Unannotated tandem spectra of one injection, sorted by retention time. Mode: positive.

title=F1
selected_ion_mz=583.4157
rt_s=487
Peak	m/z	intensità (%)
1	117.0952	1
2	267.1690	1
3	580.4093	1
4	581.4005	1
5	583.4153	100
$$$$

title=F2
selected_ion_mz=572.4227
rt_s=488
Peak	m/z	intensità (%)
1	117.0954	44
2	157.1115	11
3	175.1410	29
4	233.1812	15
5	261.1206	67
6	313.2087	12
7	331.2205	16
8	337.1181	100
9	338.1316	13
10	365.1489	34
11	366.1560	11
12	389.2681	30
13	447.3070	28
14	448.3164	12
15	487.3405	10
16	505.3549	34
17	563.3973	29
18	569.3829	45
19	569.4257	76
20	569.8847	24
21	570.4260	29
22	572.4152	19
$$$$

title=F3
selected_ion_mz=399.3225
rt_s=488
Peak	m/z	intensità (%)
1	105.0383	3
2	215.0272	3
3	264.2812	3
4	337.1149	5
5	397.2392	3
6	397.3094	23
7	399.3232	100
$$$$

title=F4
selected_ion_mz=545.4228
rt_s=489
Peak	m/z	intensità (%)
1	233.0878	7
2	283.2787	2
3	337.1173	31
4	338.1231	4
5	542.3865	3
6	542.4320	2
7	543.3495	6
8	543.4078	12
9	545.4222	100
$$$$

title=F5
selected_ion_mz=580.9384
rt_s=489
Peak	m/z	intensità (%)
1	115.0821	15
2	117.0960	32
3	175.1402	34
4	180.9956	31
5	235.0116	19
6	240.9288	18
7	244.9930	17
8	263.0058	100
9	267.1676	49
10	313.2040	15
11	331.2290	16
12	337.1125	19
13	338.1187	17
14	389.2638	24
15	505.3562	28
16	577.3992	60
17	577.8927	63
18	578.1205	14
19	578.3970	52
20	579.3900	42
21	579.4331	40
$$$$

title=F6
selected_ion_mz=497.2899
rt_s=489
Peak	m/z	intensità (%)
1	95.0912	3
2	155.0153	3
3	261.1241	4
4	269.1430	4
5	329.0994	3
6	385.1599	13
7	386.1597	5
8	441.2263	42
9	442.2289	5
10	443.2394	3
11	494.3507	8
12	495.2821	3
13	495.3676	13
14	497.2914	100
$$$$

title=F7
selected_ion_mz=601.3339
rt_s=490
Peak	m/z	intensità (%)
1	159.0240	2
2	177.0347	3
3	179.0753	11
4	259.0446	12
5	315.1091	34
6	316.1129	5
7	371.1387	1
8	427.2024	1
9	443.1976	4
10	445.2098	2
11	471.1935	10
12	472.1949	2
13	499.2616	10
14	500.2661	3
15	501.2769	4
16	502.2774	1
17	527.2572	15
18	528.2612	5
19	545.2682	15
20	546.2717	5
21	599.4358	2
22	601.3329	100
$$$$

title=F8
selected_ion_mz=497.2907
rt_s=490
Peak	m/z	intensità (%)
1	227.1390	3
2	269.1457	4
3	385.1624	10
4	441.2280	40
5	442.2263	9
6	494.3387	6
7	495.2820	10
8	495.3668	10
9	497.2918	100
$$$$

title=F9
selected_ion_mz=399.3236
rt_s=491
Peak	m/z	intensità (%)
1	337.1222	7
2	397.2061	3
3	397.3091	24
4	397.3408	10
5	399.3236	100
$$$$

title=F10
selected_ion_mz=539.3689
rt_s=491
Peak	m/z	intensità (%)
1	337.1114	3
2	497.2927	8
3	498.3028	3
4	516.3637	9
5	516.8727	3
6	517.3669	3
7	536.3636	4
8	536.4173	6
9	537.3595	9
10	539.3703	100
$$$$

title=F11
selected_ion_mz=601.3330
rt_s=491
Peak	m/z	intensità (%)
1	177.0351	3
2	179.0748	14
3	197.0861	1
4	215.0516	2
5	241.0334	2
6	259.0442	18
7	260.0479	2
8	315.1090	44
9	316.1120	6
10	427.2007	2
11	443.1985	5
12	445.2115	2
13	471.1934	9
14	472.1950	2
15	499.2618	11
16	500.2645	3
17	501.2779	4
18	527.2572	16
19	528.2615	5
20	545.2688	18
21	546.2725	5
22	601.3332	100
$$$$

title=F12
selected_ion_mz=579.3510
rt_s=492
Peak	m/z	intensità (%)
1	153.0012	7
2	162.9859	7
3	180.9969	45
4	191.0183	3
5	199.0079	6
6	216.9984	8
7	219.0164	8
8	235.0089	29
9	237.0608	8
10	244.9932	19
11	263.0052	100
12	264.0089	7
13	291.0723	3
14	319.0712	13
15	375.1354	5
16	393.1462	4
17	449.2094	6
18	577.4182	5
$$$$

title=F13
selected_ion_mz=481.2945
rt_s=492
Peak	m/z	intensità (%)
1	132.8632	2
2	425.2307	7
3	426.2401	3
4	478.3628	3
5	479.3207	5
6	479.3541	8
7	481.2953	100
$$$$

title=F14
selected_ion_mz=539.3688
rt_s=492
Peak	m/z	intensità (%)
1	263.0872	4
2	337.1204	7
3	497.2979	8
4	498.3069	5
5	516.3637	5
6	516.8721	5
7	517.3572	4
8	536.3345	5
9	536.3840	5
10	537.3313	7
11	537.3788	11
12	539.3717	100
$$$$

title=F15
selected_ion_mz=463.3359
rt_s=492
Peak	m/z	intensità (%)
1	95.0908	3
2	105.0716	3
3	128.0484	3
4	135.1222	3
5	149.1016	4
6	165.0974	32
7	166.1016	6
8	177.0947	3
9	191.1158	5
10	199.0305	3
11	205.1301	7
12	345.2932	4
13	427.3702	5
14	461.3407	27
15	463.3347	100
$$$$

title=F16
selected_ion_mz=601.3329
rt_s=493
Peak	m/z	intensità (%)
1	159.0242	2
2	177.0354	4
3	179.0748	16
4	215.0536	2
5	241.0339	2
6	259.0441	18
7	260.0480	2
8	315.1091	43
9	316.1118	6
10	427.2024	2
11	443.1972	5
12	445.2126	2
13	471.1934	10
14	472.1965	3
15	499.2615	12
16	500.2646	3
17	501.2762	5
18	527.2579	17
19	528.2614	5
20	545.2683	17
21	546.2731	5
22	601.3334	100
$$$$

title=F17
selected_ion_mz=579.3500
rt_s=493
Peak	m/z	intensità (%)
1	153.0006	8
2	162.9857	7
3	180.9968	47
4	199.0071	8
5	216.9986	8
6	219.0138	11
7	235.0093	40
8	237.0615	8
9	244.9943	19
10	263.0056	100
11	264.0084	10
12	281.0162	4
13	291.0735	4
14	319.0705	15
15	393.1449	5
16	449.2111	8
17	576.4089	3
18	577.4224	4
$$$$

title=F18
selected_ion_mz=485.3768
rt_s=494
Peak	m/z	intensità (%)
1	162.0288	2
2	426.2361	2
3	443.3280	2
4	482.2984	12
5	483.3038	4
6	483.4053	11
7	485.3752	100
$$$$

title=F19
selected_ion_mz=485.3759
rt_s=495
Peak	m/z	intensità (%)
1	162.0264	1
2	443.3287	1
3	482.2974	3
4	482.3632	1
5	483.2616	1
6	483.3163	1
7	483.4067	8
8	485.3769	100
$$$$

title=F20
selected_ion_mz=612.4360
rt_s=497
Peak	m/z	intensità (%)
1	167.0735	1
2	175.1364	1
3	179.0768	1
4	259.0500	1
5	267.1647	1
6	269.0285	1
7	269.1455	1
8	315.1102	1
9	317.1832	1
10	333.1233	1
11	337.1195	1
12	431.1243	1
13	543.2539	1
14	561.2684	1
15	608.9088	1
16	609.3597	1
17	609.4283	5
18	609.4926	1
19	609.9326	2
20	610.3674	1
21	610.4413	1
22	612.4370	100
$$$$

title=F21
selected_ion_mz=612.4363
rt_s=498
Peak	m/z	intensità (%)
1	117.0933	1
2	179.0754	1
3	269.1459	1
4	315.1088	1
5	317.1845	1
6	609.3537	1
7	609.4283	2
8	609.8682	1
9	609.9388	1
10	610.4326	1
11	612.4360	100
$$$$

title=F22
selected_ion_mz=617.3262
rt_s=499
Peak	m/z	intensità (%)
1	167.0757	6
2	179.0753	10
3	259.0426	10
4	269.1460	18
5	270.1500	5
6	275.0402	10
7	315.1079	30
8	331.1041	9
9	333.1215	5
10	389.1844	14
11	390.1840	4
12	478.0064	7
13	487.1839	5
14	540.0243	15
15	558.0361	5
16	561.2631	11
17	613.4372	9
18	613.9390	39
19	614.4478	23
20	615.3975	5
21	615.4632	12
22	617.3275	100
$$$$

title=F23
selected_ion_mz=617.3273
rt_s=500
Peak	m/z	intensità (%)
1	179.0745	15
2	195.0703	3
3	259.0446	13
4	269.1463	19
5	275.0395	7
6	315.1086	28
7	316.1106	4
8	331.1038	7
9	333.1221	6
10	351.1518	4
11	389.1823	13
12	476.0103	3
13	478.0054	3
14	515.2579	3
15	540.0252	12
16	543.2563	4
17	561.2626	10
18	613.4372	7
19	613.9399	33
20	614.4436	16
21	615.4503	13
22	617.3276	100
$$$$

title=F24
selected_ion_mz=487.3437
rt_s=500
Peak	m/z	intensità (%)
1	457.3318	5
2	484.4293	6
3	485.3681	95
4	487.3447	100
$$$$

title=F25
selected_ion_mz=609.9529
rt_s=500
Peak	m/z	intensità (%)
1	117.0945	48
2	157.1092	34
3	175.1390	58
4	186.1335	21
5	209.0704	20
6	233.1841	24
7	267.1687	23
8	313.2065	26
9	331.2231	22
10	337.1175	27
11	389.2664	36
12	417.2555	19
13	447.3098	24
14	505.3387	26
15	563.3946	33
16	607.4260	60
17	608.4243	100
$$$$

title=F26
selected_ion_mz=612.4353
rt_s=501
Peak	m/z	intensità (%)
1	117.0952	1
2	179.0737	1
3	209.0657	1
4	269.1455	1
5	315.1075	1
6	389.2636	1
7	447.3081	1
8	609.3557	1
9	609.4282	1
10	610.3561	1
11	610.4275	1
12	612.4353	100
$$$$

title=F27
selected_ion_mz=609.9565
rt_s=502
Peak	m/z	intensità (%)
1	117.0940	48
2	175.1394	67
3	209.0668	33
4	233.1857	27
5	267.1674	35
6	283.2718	21
7	317.1906	20
8	331.2231	50
9	337.1152	29
10	365.1446	24
11	389.2574	28
12	417.2574	38
13	447.3079	70
14	505.3502	49
15	563.3894	28
16	606.4117	43
17	606.4708	30
18	606.9238	40
19	607.4285	100
20	608.4269	84
$$$$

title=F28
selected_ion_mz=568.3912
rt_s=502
Peak	m/z	intensità (%)
1	87.0456	2
2	226.9590	2
3	251.1318	2
4	269.1452	1
5	322.8778	1
6	365.1512	1
7	505.3004	2
8	523.3179	2
9	545.3867	7
10	545.8896	3
11	546.3920	2
12	565.3585	3
13	565.3981	6
14	565.9012	2
15	566.3561	4
16	566.4072	3
17	568.3904	100
$$$$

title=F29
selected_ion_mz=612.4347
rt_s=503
Peak	m/z	intensità (%)
1	117.0945	1
2	315.1039	1
3	389.2647	1
4	447.3089	1
5	609.4250	1
6	609.8645	1
7	609.9313	1
8	610.4219	1
9	612.4349	100
$$$$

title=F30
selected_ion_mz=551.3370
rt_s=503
Peak	m/z	intensità (%)
1	139.0086	1
2	337.1215	2
3	338.1205	3
4	339.1200	1
5	421.2029	1
6	449.2639	7
7	450.2776	2
8	451.2804	5
9	452.2873	2
10	477.2622	12
11	478.2646	5
12	493.2584	2
13	494.2630	1
14	495.2744	6
15	496.2776	2
16	548.3831	2
17	549.3210	15
18	549.3903	4
19	551.3383	100
$$$$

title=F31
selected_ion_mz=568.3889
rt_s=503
Peak	m/z	intensità (%)
1	145.0924	1
2	226.9645	2
3	283.2734	5
4	337.1069	2
5	359.2294	2
6	505.3092	2
7	532.3754	1
8	545.3848	8
9	545.8845	4
10	546.3848	2
11	565.3600	4
12	565.3856	4
13	565.4266	4
14	565.9058	2
15	566.3602	3
16	566.4133	5
17	568.3889	100
$$$$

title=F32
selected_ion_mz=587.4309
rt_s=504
Peak	m/z	intensità (%)
1	251.0610	2
2	317.1847	1
3	337.1202	2
4	519.2855	2
5	535.3134	2
6	541.3066	3
7	559.3103	1
8	583.9102	1
9	584.4052	15
10	584.9044	12
11	585.3438	2
12	585.4481	13
13	585.8909	2
14	587.4321	100
$$$$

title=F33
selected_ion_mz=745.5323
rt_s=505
Peak	m/z	intensità (%)
1	226.9596	1
2	310.2975	1
3	337.1146	1
4	365.1463	1
5	741.9661	1
6	742.5106	1
7	742.5700	1
8	743.4488	1
9	743.5118	3
10	743.9516	1
11	745.5312	100
$$$$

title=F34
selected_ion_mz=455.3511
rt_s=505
Peak	m/z	intensità (%)
1	95.0883	4
2	149.1391	4
3	203.1885	3
4	331.2298	5
5	355.2382	3
6	407.3527	4
7	437.3568	5
8	438.3576	5
9	452.3369	6
10	453.3503	11
11	455.3488	100
$$$$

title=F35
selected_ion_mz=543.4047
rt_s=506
Peak	m/z	intensità (%)
1	233.0864	2
2	337.1196	13
3	507.3560	2
4	540.3718	4
5	540.8752	2
6	541.3756	4
7	541.4219	10
8	543.4055	100
$$$$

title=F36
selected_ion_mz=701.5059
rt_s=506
Peak	m/z	intensità (%)
1	309.2892	1
2	310.2888	1
3	337.1176	1
4	342.2304	1
5	365.1475	2
6	697.9392	1
7	698.4163	1
8	698.4932	1
9	699.3792	1
10	699.4927	2
11	701.5043	100
$$$$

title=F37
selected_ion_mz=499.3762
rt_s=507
Peak	m/z	intensità (%)
1	226.9621	3
2	233.0865	3
3	261.1190	5
4	322.8823	2
5	483.3645	3
6	496.3818	5
7	497.2962	6
8	497.3326	5
9	497.4092	11
10	499.3776	100
$$$$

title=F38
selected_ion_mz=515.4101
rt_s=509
Peak	m/z	intensità (%)
1	234.0900	1
2	477.3516	3
3	495.3560	1
4	513.3750	5
5	515.4095	100
$$$$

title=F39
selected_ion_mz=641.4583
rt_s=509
Peak	m/z	intensità (%)
1	117.0965	1
2	175.1402	1
3	305.1675	2
4	325.2092	5
5	326.2121	1
6	337.1145	6
7	338.1214	1
8	365.1489	1
9	611.4308	1
10	612.4304	1
11	638.4276	3
12	638.9509	1
13	639.3802	1
14	639.4645	3
15	639.9317	1
16	641.4562	100
$$$$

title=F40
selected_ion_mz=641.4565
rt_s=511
Peak	m/z	intensità (%)
1	117.0934	1
2	175.1373	1
3	233.1801	1
4	305.1667	1
5	325.2109	3
6	337.1170	2
7	611.4231	1
8	638.4378	1
9	638.9402	1
10	639.4427	2
11	639.9383	1
12	641.4564	100
$$$$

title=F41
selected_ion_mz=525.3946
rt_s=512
Peak	m/z	intensità (%)
1	211.1010	4
2	267.1339	2
3	313.2866	2
4	487.3905	1
5	522.3678	5
6	523.3057	2
7	523.3796	26
8	525.3932	100
$$$$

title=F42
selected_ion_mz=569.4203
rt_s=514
Peak	m/z	intensità (%)
1	158.9698	5
2	226.9583	2
3	322.8805	2
4	337.1112	2
5	460.8211	2
6	566.8933	2
7	567.3857	7
8	567.4700	7
9	569.4207	100
$$$$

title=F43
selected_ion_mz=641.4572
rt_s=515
Peak	m/z	intensità (%)
1	117.0952	1
2	325.2122	1
3	337.1135	1
4	639.4548	1
5	641.4567	100
$$$$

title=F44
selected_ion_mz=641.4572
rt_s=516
Peak	m/z	intensità (%)
1	117.0947	1
2	325.2097	1
3	337.1128	1
4	447.3067	1
5	641.4566	100
$$$$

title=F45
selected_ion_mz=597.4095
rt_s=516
Peak	m/z	intensità (%)
1	261.1376	3
2	283.1619	1
3	313.2110	1
4	545.3832	1
5	545.8904	1
6	574.4025	5
7	574.9059	3
8	575.4091	1
9	575.9101	1
10	594.4153	2
11	594.8806	1
12	595.3668	2
13	595.4333	2
14	597.4098	100
$$$$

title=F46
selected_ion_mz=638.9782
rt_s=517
Peak	m/z	intensità (%)
1	115.0791	22
2	117.0948	64
3	175.1412	39
4	186.1320	29
5	313.2115	20
6	325.2115	100
7	331.2195	38
8	337.1190	98
9	371.2538	22
10	389.2649	43
11	447.3060	50
12	487.3403	21
13	503.3315	20
14	505.3483	46
15	563.3922	32
16	621.4347	42
17	635.4411	77
18	636.4385	49
19	637.4286	93
$$$$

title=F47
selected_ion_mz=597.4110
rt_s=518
Peak	m/z	intensità (%)
1	87.0456	2
2	261.1408	5
3	428.2536	1
4	545.3887	1
5	574.4016	6
6	574.9150	4
7	575.4048	1
8	594.4191	4
9	594.8997	2
10	595.3223	1
11	595.3821	4
12	595.4326	3
13	597.4104	100
$$$$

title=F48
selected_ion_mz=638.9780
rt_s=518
Peak	m/z	intensità (%)
1	117.0948	67
2	157.1084	43
3	175.1399	43
4	305.1669	27
5	313.2094	27
6	325.2070	94
7	326.2162	24
8	331.2207	31
9	337.1133	100
10	338.1249	24
11	365.1448	33
12	389.2650	60
13	447.3063	62
14	505.3455	36
15	563.3976	36
16	621.4342	35
17	635.1053	19
18	635.4373	80
19	636.4437	56
20	636.7401	18
21	637.3818	18
22	637.4601	56
$$$$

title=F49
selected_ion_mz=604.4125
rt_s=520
Peak	m/z	intensità (%)
1	90.9799	3
2	261.1208	5
3	337.1193	3
4	365.1479	13
5	366.1491	3
6	428.2470	5
7	449.3397	2
8	553.2698	3
9	601.3726	2
10	601.4457	10
11	602.3632	3
12	602.4487	8
13	604.4169	100
$$$$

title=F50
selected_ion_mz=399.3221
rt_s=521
Peak	m/z	intensità (%)
1	109.1070	4
2	163.0809	4
3	337.1167	8
4	397.3387	6
5	399.3220	100
$$$$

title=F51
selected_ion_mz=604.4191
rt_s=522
Peak	m/z	intensità (%)
1	101.0635	3
2	221.1617	2
3	261.1167	4
4	337.1175	3
5	365.1476	12
6	366.1559	4
7	428.2470	2
8	479.2713	1
9	568.8976	2
10	601.3704	3
11	601.4537	6
12	602.4432	4
13	604.4177	100
$$$$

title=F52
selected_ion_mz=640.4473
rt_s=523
Peak	m/z	intensità (%)
1	305.1711	1
2	325.2112	5
3	326.2067	1
4	337.1176	5
5	338.1230	1
6	554.3898	1
7	555.3896	1
8	590.3813	1
9	590.8968	1
10	591.3998	2
11	604.4099	1
12	604.9172	1
13	637.4435	3
14	637.5203	2
15	637.9201	2
16	638.3629	1
17	638.4404	2
18	638.9378	3
19	640.4467	100
$$$$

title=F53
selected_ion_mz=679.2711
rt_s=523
Peak	m/z	intensità (%)
1	337.1153	51
2	338.1176	9
3	365.1472	100
4	366.1509	24
5	675.9724	4
6	676.4594	4
7	676.9597	3
8	677.4676	21
$$$$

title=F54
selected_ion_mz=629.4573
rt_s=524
Peak	m/z	intensità (%)
1	115.0777	5
2	387.2478	3
3	603.4211	5
4	603.9237	4
5	604.4333	3
6	626.3354	4
7	626.4312	100
8	626.9340	65
9	627.4354	44
10	627.9344	8
$$$$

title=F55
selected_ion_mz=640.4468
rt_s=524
Peak	m/z	intensità (%)
1	305.1629	3
2	306.1745	2
3	325.2068	11
4	326.2093	3
5	337.1163	10
6	365.1475	2
7	390.8682	2
8	528.8101	2
9	590.4047	2
10	590.8983	3
11	604.4100	2
12	637.4350	5
13	637.9270	2
14	638.4371	6
15	640.4465	100
$$$$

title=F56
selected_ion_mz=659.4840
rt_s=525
Peak	m/z	intensità (%)
1	115.0789	24
2	117.0949	63
3	157.1100	23
4	175.1382	42
5	233.1834	27
6	305.1650	26
7	331.2234	25
8	389.2657	54
9	447.3069	33
10	505.3620	22
11	563.3951	25
12	621.4333	22
13	622.4375	21
14	626.4272	42
15	626.9275	35
16	627.4282	20
17	655.9383	21
18	656.4601	71
19	656.9590	34
20	657.4742	77
21	657.5045	100
22	659.4914	75
$$$$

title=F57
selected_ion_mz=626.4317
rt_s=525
Peak	m/z	intensità (%)
1	115.0778	2
2	261.1176	1
3	289.9582	1
4	311.2705	1
5	337.1158	3
6	393.9869	1
7	541.0195	1
8	590.9174	1
9	603.4283	4
10	603.9305	5
11	604.4449	1
12	622.0452	2
13	622.9380	1
14	623.0497	26
15	623.4308	4
16	623.5065	1
17	623.8816	2
18	623.9336	2
19	624.0461	6
20	624.4229	2
21	624.4769	2
22	626.4298	100
$$$$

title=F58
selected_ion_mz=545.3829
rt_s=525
Peak	m/z	intensità (%)
1	233.0848	7
2	337.1158	34
3	338.1195	5
4	386.3897	2
5	475.3318	2
6	542.3882	3
7	543.3691	6
8	543.4396	15
9	545.3844	100
$$$$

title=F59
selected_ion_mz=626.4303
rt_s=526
Peak	m/z	intensità (%)
1	87.0452	2
2	261.1162	1
3	311.2648	1
4	541.0225	2
5	559.0397	1
6	590.4174	1
7	590.9216	1
8	603.4249	5
9	603.9288	5
10	604.4359	1
11	604.9333	1
12	622.0446	1
13	622.9872	1
14	623.0505	16
15	623.3605	2
16	623.4196	1
17	623.4941	1
18	623.7774	1
19	624.0508	4
20	624.4308	2
21	624.5085	1
22	626.4319	100
$$$$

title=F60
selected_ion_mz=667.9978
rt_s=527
Peak	m/z	intensità (%)
1	117.0944	100
2	157.1086	23
3	175.1376	53
4	186.1306	26
5	233.1810	33
6	313.2096	25
7	331.2151	35
8	365.1475	33
9	389.2599	56
10	390.2647	21
11	447.3046	56
12	505.3458	68
13	563.3968	68
14	621.4384	26
15	664.4880	21
16	665.4653	48
17	666.4276	25
18	666.4738	29
$$$$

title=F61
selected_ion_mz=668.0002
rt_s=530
Peak	m/z	intensità (%)
1	115.0776	27
2	117.0936	84
3	157.1074	36
4	175.1398	38
5	233.1826	49
6	313.2064	32
7	331.2210	66
8	365.1483	38
9	389.2644	100
10	407.2204	55
11	447.3057	48
12	448.3155	45
13	505.3483	70
14	563.3922	54
15	564.3976	34
16	622.4491	31
17	664.4706	39
18	665.4330	33
19	665.4859	57
20	666.4618	41
$$$$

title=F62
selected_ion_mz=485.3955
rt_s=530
Peak	m/z	intensità (%)
1	360.8616	2
2	483.3607	9
3	485.3965	100
$$$$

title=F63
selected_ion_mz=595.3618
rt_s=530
Peak	m/z	intensità (%)
1	261.1479	4
2	279.1651	5
3	337.1124	6
4	391.2225	4
5	463.2049	6
6	481.2165	8
7	537.2833	26
8	538.2924	4
9	539.2935	5
10	592.4280	9
11	593.2969	6
12	593.3485	100
13	595.3625	28
$$$$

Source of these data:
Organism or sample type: Homo sapiens
Mass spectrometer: impact
Clinical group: healthy
Extract: methanol-water (1:1)
Material: feces
Method: C18 reverse phase, positive ESI, Bruker Maxis Impact
Project: SEED Grants - - Fecal
